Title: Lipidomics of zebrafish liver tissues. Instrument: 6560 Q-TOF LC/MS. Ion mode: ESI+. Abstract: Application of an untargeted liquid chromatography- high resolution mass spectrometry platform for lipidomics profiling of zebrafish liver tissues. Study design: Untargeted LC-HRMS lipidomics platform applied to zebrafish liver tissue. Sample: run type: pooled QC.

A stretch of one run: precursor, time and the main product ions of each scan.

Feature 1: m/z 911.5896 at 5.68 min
853.5573 96
652.5369 16
651.5334 94
369.2802 12
355.0651 12
295.2435 14
232.1366 11
185.0751 11
184.0728 100
127.0385 13

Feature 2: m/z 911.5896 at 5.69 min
854.5641 7
853.5571 100
652.5386 17
651.5347 98
580.1049 10
419.2537 4
356.0725 6
341.2477 8
339.2885 8
184.0718 14

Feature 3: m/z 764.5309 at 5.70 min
764.5378 58
592.5303 7
576.5107 3
570.5524 4
201.1143 7
196.0026 3
195.0042 34
184.0726 100
133.0960 8

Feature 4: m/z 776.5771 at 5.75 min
776.5802 100
717.4413 11
684.6560 4
593.4561 6
504.1007 4
489.0553 4
207.9950 7
184.0723 24
109.0980 2
86.0967 2

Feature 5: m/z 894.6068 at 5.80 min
894.5988 100
279.2311 6
184.0990 9
184.0729 88
86.0956 18

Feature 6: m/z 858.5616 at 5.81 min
776.5182 4
771.4881 3
673.5179 29
651.5358 8
500.2143 4
207.9976 75
186.0774 8
185.0748 4
184.0727 100
120.9660 6

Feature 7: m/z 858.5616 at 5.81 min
776.5251 16
674.5278 13
673.5127 51
283.0180 35
207.9975 73
199.0937 16
186.0755 14
185.0774 16
184.0723 100
146.9823 21

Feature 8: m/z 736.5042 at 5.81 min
702.5287 12
596.4702 36
595.4706 100
311.2569 80
227.2020 10
184.0689 29
171.1183 15
123.0776 11
121.1022 21
93.0691 29

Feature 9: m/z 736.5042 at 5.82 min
736.5038 45
678.5043 4
596.4750 18
595.4716 100
553.3857 4
312.2656 7
311.2590 6
187.1483 18
184.0713 54

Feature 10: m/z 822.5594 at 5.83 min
822.5679 100
804.5646 4
638.5147 7
637.5186 61
596.9396 5
550.0192 12
185.0767 2
184.0731 67

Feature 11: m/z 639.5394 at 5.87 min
639.5309 100
357.2424 5
356.3246 9
355.3214 8
341.3077 3
337.2688 7
313.2647 9
223.0658 11
97.0975 7
95.0873 12

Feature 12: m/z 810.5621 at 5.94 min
669.4883 17
626.5222 14
625.5195 33
342.3067 14
341.3111 13
295.1027 12
222.0871 13
186.0812 12
184.0730 100
131.0878 11

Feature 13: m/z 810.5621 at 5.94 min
810.5635 100
808.5652 6
625.5179 41
623.5092 5
603.5363 6
526.3078 4
482.2708 7
208.0004 10
184.0739 65
80.9739 9

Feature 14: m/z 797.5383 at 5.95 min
797.5347 100
792.4834 8
739.4645 7
625.5229 5
603.5202 22
541.2789 20
379.0840 12
195.0026 57
184.0743 71

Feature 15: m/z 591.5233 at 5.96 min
261.2211 100
165.1282 18
123.1147 96
81.0695 99

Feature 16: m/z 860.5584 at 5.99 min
779.5502 7
778.5338 22
773.5043 6
719.4565 6
675.5320 12
653.5469 9
207.9969 29
185.0762 14
184.0732 100
60.0805 6

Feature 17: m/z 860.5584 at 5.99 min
860.5485 100
802.5399 14
719.4932 9
675.5264 5
654.5519 6
638.0842 6
210.0006 12
207.9977 11
184.0724 34
164.0115 6

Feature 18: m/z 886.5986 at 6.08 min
886.5918 78
828.5496 12
804.5469 49
803.5385 13
745.4702 21
458.2567 16
208.0255 22
208.0006 14
184.0732 100
146.9830 15

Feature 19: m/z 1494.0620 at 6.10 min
757.5530 6
756.6562 9
756.5509 100
669.7399 5
185.0725 6
184.0718 25
86.0970 12

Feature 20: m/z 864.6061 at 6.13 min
807.5699 19
806.5704 100
723.5291 12
680.5640 10
679.5624 21
605.5546 7
536.3080 7
185.0777 9
184.0724 93
88.0403 9

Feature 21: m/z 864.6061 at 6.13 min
811.5198 4
807.5712 23
806.5682 100
680.5688 5
679.5643 19
184.0729 13

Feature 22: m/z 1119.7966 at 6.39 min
1101.7794 17
810.6827 100
649.6298 14
648.6345 76
631.6102 19
630.6203 3
355.0664 6
264.2663 17
221.0874 9

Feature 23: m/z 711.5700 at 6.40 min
711.5598 44
571.5495 17
570.5466 100

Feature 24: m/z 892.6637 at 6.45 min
835.5998 30
834.5981 100
371.0999 15
356.0653 14
341.0147 35
282.0516 14
281.0584 9
226.1998 15
184.0733 27
147.0630 27

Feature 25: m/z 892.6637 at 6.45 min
835.6061 52
835.4609 4
834.6000 100
761.5739 15
639.0974 12
638.1389 3
356.0717 5
282.0450 19
281.0455 14

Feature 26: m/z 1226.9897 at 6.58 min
564.5328 60
547.5219 14
546.5244 100
516.5217 6
67.0392 10

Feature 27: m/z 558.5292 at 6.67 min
558.5229 25
524.4732 31
523.4707 54
314.2737 9
313.2730 100
285.2415 53
284.2969 10
275.2364 12
211.2063 11
179.1791 7

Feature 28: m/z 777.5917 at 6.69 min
777.5995 100
637.5554 11
636.5447 24
393.2952 21
392.2930 26
386.2771 36
385.2740 26
186.0785 10
185.0758 6
184.0732 26

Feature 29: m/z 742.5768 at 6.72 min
742.5746 100
707.5759 5
683.5007 9
601.5170 17
483.3626 4
429.0905 13
355.0652 9
281.0437 10
184.0704 5
71.0854 9

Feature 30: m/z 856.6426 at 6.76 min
856.6383 67
798.5143 7
797.5013 11
676.6338 3
590.3781 5
207.1427 5
186.0759 5
184.0717 100
124.9994 11

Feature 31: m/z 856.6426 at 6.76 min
856.6331 100
839.6771 2
810.6017 3
466.2744 4
184.0730 35

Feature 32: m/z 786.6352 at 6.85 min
768.6369 7
606.5845 5
588.5750 5
556.3260 4
185.0748 4
184.0729 100
86.0962 7

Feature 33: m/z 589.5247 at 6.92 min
589.5217 100
554.5139 29
553.5109 6
370.3547 28
369.3489 8
339.2887 9
314.2782 11
313.2764 13
251.2398 7
69.0683 7

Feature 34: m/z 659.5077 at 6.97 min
503.3031 15
496.4086 5
443.3727 14
341.2973 11
313.2745 7
177.1104 8
133.0838 10
97.1047 7
89.0604 30
64.9775 100

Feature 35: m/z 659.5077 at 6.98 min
659.5030 100
643.5253 7
335.2567 7
325.2671 8
313.2744 5
285.2236 9
276.2737 6
265.2717 4
177.1092 9
64.9781 25

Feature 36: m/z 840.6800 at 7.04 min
823.6826 7
822.6749 14
781.5623 7
660.6236 11
642.6187 7
522.3461 4
250.2518 15
185.0759 7
184.0726 100
135.1128 6

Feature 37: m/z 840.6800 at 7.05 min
822.6828 55
804.6671 14
679.6547 8
660.6206 30
643.6100 6
642.6163 18
547.4606 6
523.4028 7
322.2037 8
184.0724 100

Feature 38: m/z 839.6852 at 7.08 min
780.5573 15
654.5428 4
307.2928 5
185.0746 4
184.0727 100
131.0866 3
95.0854 3
87.0967 4
86.0961 5
79.0522 4

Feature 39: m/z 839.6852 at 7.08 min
822.6774 36
821.6730 11
660.6244 24
659.6157 16
658.6086 9
656.5699 11
654.5368 10
642.6221 10
275.2362 17
184.0732 100

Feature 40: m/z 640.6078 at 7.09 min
640.6131 89
622.6097 36
606.5557 13
605.5493 100
367.3203 28
341.3065 19
340.2918 22
338.2745 16
313.2731 25
275.2371 17

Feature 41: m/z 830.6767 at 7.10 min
812.6890 13
795.6429 10
711.2238 12
669.6559 22
668.6536 56
650.6431 11
495.4267 6
359.2568 7
185.0754 16
184.0724 100

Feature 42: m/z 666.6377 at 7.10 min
666.6387 100
648.6323 15
632.5675 25
631.5646 53
429.0894 12
369.3327 10
368.3254 10
367.3199 57
339.2893 39
337.2752 14

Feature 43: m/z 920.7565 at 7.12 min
903.7463 30
903.6977 16
735.5660 19
664.4935 13
615.4585 45
609.4862 17
589.4485 100
577.5208 70
127.0752 43
69.0694 48

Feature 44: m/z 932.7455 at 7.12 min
932.7316 100
915.7034 56
897.6967 27
659.4680 32
617.5167 40
613.4817 40
600.4951 31
597.4883 85
571.4627 32
81.0717 26

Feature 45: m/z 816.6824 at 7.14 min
636.6290 3
185.0772 9
184.0728 100

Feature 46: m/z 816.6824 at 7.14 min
798.6717 4
654.6364 11
636.6255 3
221.0843 6
185.0760 6
184.0729 100
124.9987 5

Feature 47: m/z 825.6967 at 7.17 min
776.6401 7
766.6072 7
607.5477 6
606.5486 13
527.4137 13
526.4093 70
494.3800 5
184.0728 100
125.0958 4
107.0850 5

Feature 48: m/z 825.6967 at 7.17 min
825.6859 100
645.6346 10
606.5464 13
528.4304 4
527.4142 7
526.4118 47
185.0737 5
184.0732 46
166.0882 2
109.0996 3

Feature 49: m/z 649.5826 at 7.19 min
649.5746 9
632.6254 7
631.6224 100
631.5654 6
613.6105 16
283.2771 4
283.1766 8
265.2717 8
264.2700 13
135.1186 3

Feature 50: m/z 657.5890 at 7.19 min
622.5814 58
621.5731 26
557.4986 36
524.4731 40
517.4629 41
467.4123 56
440.3820 100
377.3194 39
313.2744 51
161.0557 32

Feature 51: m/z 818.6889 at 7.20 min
281.0496 5
186.0764 36
185.0763 24
184.0726 100
164.0063 9
133.0995 5
127.0044 7
124.9967 4
76.0760 7
60.0786 5

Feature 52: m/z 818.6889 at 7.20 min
812.6113 11
760.5680 10
677.5433 8
573.8844 12
562.4490 14
485.4276 10
415.0289 9
187.0767 8
185.0761 57
184.0733 100

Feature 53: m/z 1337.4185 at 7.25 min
504.1069 21
503.1051 34
445.1216 24
430.0880 31
429.0905 51
371.1007 24
357.0740 22
356.0699 21
355.0697 100
221.0846 29

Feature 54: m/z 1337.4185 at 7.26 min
503.1107 47
445.1166 49
429.0855 45
372.1026 30
371.0974 28
355.0672 67
326.9637 30
282.0518 61
281.0520 100
221.0829 45

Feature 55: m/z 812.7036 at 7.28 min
795.6936 46
794.6907 100
632.6352 75
628.5323 15
614.6230 25
547.4559 12
264.2665 22
184.0733 62
85.0301 34
81.0684 12

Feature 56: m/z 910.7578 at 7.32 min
894.7218 30
893.7175 44
875.7143 34
637.4824 36
613.4794 35
611.4597 53
591.4964 39
575.5041 100
549.4816 39
259.2013 50

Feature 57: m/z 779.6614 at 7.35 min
721.4689 5
184.0709 7
166.0938 14
165.0910 100
71.0837 6

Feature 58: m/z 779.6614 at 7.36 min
779.6504 31
479.4532 5
429.3666 9
184.0741 6
165.0906 100
151.1464 4

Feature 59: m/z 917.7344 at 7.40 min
917.7208 100
430.0916 15
429.0883 20
372.0991 12
356.0737 29
355.0694 26
341.0179 13
281.0508 25
223.0637 17
221.0826 13

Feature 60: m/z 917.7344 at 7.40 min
445.1191 35
432.0837 28
373.1006 40
372.0992 45
371.1001 100
356.0676 25
355.0705 51
297.0829 34
281.0512 33
223.0631 23

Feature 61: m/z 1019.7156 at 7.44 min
1019.7114 100
672.5399 9

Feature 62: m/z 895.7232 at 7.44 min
895.7188 100
838.6809 3
619.4782 3
613.4644 7
578.6748 3
339.2848 3
319.2185 2
175.1127 2
109.1002 7
75.0528 7

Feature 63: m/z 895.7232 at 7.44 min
895.7361 100
877.1732 1
837.6495 1
835.6595 2
617.4492 1
613.4751 3
601.5136 3
589.4107 1
184.0765 2
175.1482 2

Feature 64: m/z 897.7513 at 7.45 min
617.5118 43
615.4980 100
605.5397 25
552.5126 38
352.2575 23
184.0763 28
163.1471 20
73.0460 62
71.0481 26
67.0531 21

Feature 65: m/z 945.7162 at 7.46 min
910.7908 98
600.5085 100
466.3435 84
429.0899 82
372.1050 50
313.2769 48
297.0824 63
281.0545 60
266.9981 67
109.1036 97

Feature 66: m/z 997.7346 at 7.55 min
997.7259 100
697.5682 8
511.2268 3
374.0920 3
313.2740 4
281.3401 4
223.0591 9
98.1255 2
98.1051 15

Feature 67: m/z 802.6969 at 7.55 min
802.6879 19
545.4625 24
535.4687 23
503.4012 23
223.2011 33
201.1093 58
184.0728 100
183.1022 24
161.1295 22
127.0740 31

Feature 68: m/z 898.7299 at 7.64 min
882.7236 79
864.6997 70
644.5004 57
602.5016 56
600.5133 87
578.5168 53
445.1215 64
335.2552 100
320.1060 40
163.1008 55

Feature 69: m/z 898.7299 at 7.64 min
882.7241 43
881.7405 40
609.5652 51
599.4864 24
537.5269 26
371.1008 83
231.1991 31
81.0679 100

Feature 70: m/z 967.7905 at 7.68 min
967.8038 9
951.7384 43
886.6794 19
719.5967 14
623.5065 100
313.2798 14
227.1773 20
203.1748 9
201.1643 10
105.0312 9

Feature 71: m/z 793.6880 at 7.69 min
652.5393 13
576.5095 6
548.4771 7
547.4694 6
524.4807 5
520.4460 5
519.4382 12
177.1104 5
165.0911 100
123.1151 5

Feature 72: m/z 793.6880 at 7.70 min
793.6992 41
776.6762 8
652.5333 8
548.4769 13
521.4623 5
495.4390 14
429.3708 16
364.2955 5
166.0933 12
165.0914 100

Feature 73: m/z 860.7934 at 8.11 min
800.3030 60
617.5825 61
603.5308 98
575.5092 25
565.5132 74
563.5323 100
381.3405 94
73.0667 99

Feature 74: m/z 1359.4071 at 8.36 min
638.1858 16
445.1204 25
369.1188 60
297.0988 15
295.1253 26
281.0531 43
223.0809 34
221.0850 100
167.0932 20
73.0467 29

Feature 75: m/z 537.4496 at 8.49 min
537.4489 40
521.3161 11
504.1011 7
413.3138 8
387.3048 11
281.1745 100
222.0829 10
221.0804 8
209.1156 22
73.0649 16

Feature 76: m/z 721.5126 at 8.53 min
721.5089 100
690.5804 10
662.4479 6
525.2821 25
472.2390 40
457.8775 22
416.8437 9
414.8379 8
283.1149 22
219.2083 10

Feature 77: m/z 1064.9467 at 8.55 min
1064.9393 100
1048.9180 18
1047.8975 55
791.6740 51
507.4256 20
412.3008 22
359.2726 43
269.2296 18
249.1619 47
177.1619 33

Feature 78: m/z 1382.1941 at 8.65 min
954.8054 6
953.8157 3
951.8004 4
429.3723 12
355.8374 4
165.0915 100
119.0844 10
69.0693 5

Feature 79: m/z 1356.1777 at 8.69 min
925.7828 5
811.6058 8
445.1269 16
205.1268 8
165.1917 13
165.0900 100

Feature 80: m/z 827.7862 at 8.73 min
618.6436 61
572.4858 29
564.2817 8
554.5123 48
553.5734 5
553.5085 100
314.2742 24
184.0710 80
71.0850 21

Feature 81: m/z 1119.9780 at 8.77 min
1119.9668 100
1055.8280 6
847.7363 3
767.4881 5
689.5824 4
429.3665 11
179.1072 4
166.0932 4
165.0910 75
157.0975 4

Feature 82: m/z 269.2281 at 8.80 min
238.1080 16
213.1613 30
190.1706 19
187.1469 100
185.1311 24
157.1209 12
156.0907 42
108.0905 25
95.0852 28

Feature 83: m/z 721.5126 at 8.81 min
472.2242 14
471.2341 10
398.2770 10
397.2740 100
371.3621 9
347.2950 19
251.1611 13
139.0484 16

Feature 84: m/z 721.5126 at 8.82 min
721.5035 100
705.3093 26
680.3322 16
666.5621 11
426.2826 36
397.2779 74
369.3531 23
364.1080 16
89.0585 22

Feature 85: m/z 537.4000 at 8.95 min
537.3963 8
521.1294 3
342.0172 4
281.1752 100
239.1733 10
209.1176 13
173.0959 5
149.0613 7
147.1020 7
103.0753 12

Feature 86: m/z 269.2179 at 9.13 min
251.2114 95
214.0686 33
133.0977 66
132.0990 100

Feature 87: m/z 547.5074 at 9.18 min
475.4141 34
419.3514 100
219.1717 6
211.0286 6
205.1237 14
167.0688 30
149.0598 47
121.0618 8
107.0486 62
85.0272 11

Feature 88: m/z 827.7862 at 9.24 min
555.6611 4
554.5117 24
553.5090 100
130.1589 28
97.0639 18
79.0519 3

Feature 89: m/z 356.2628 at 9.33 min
296.1607 10
255.0151 76
150.1004 30
135.0778 28
94.0627 38
89.0583 100

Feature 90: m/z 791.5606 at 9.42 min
775.5383 8
678.3126 10
651.5334 100
650.5138 17
609.2871 5
575.5083 6
287.3130 5
85.1026 20
71.0859 19

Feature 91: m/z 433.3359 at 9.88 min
339.2260 16
308.1738 16
237.0745 28
207.0983 45
177.1165 30
176.1138 69
175.1114 100
150.0298 15
85.1012 17
73.0642 54

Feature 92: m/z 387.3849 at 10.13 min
296.3318 90
233.0933 4
175.1107 5
134.0964 3
91.0537 100
89.0584 11

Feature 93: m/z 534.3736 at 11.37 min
534.3716 100
263.1614 46
149.1273 10
107.0487 5

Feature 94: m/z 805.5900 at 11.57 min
565.3133 20
510.8374 9
443.3381 62
415.8448 56
414.8392 35
202.1169 100
184.0721 94

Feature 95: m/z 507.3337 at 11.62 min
383.2162 4
281.1700 10
251.2832 4
251.1629 100
231.1399 10
219.0991 6
209.1162 86
191.1010 7
173.0953 20
73.0633 7

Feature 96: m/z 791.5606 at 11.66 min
651.5330 100
527.9633 39
377.2391 32
309.2245 67
295.2223 16
273.2449 61
186.0776 62
184.0749 21
175.1113 22
133.0839 20

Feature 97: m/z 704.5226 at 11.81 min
704.5286 100
687.5980 30
417.3117 27
265.1613 32
163.0206 16

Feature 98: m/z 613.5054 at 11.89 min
415.2510 100
300.2884 39
234.1713 56

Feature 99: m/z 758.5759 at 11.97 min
758.5654 100
325.1443 14
184.0712 49
60.0630 29

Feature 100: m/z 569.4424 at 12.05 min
510.1442 4
371.2290 100
298.3511 23
272.9648 10
272.2581 15
177.1142 62
133.0843 50
121.0530 12
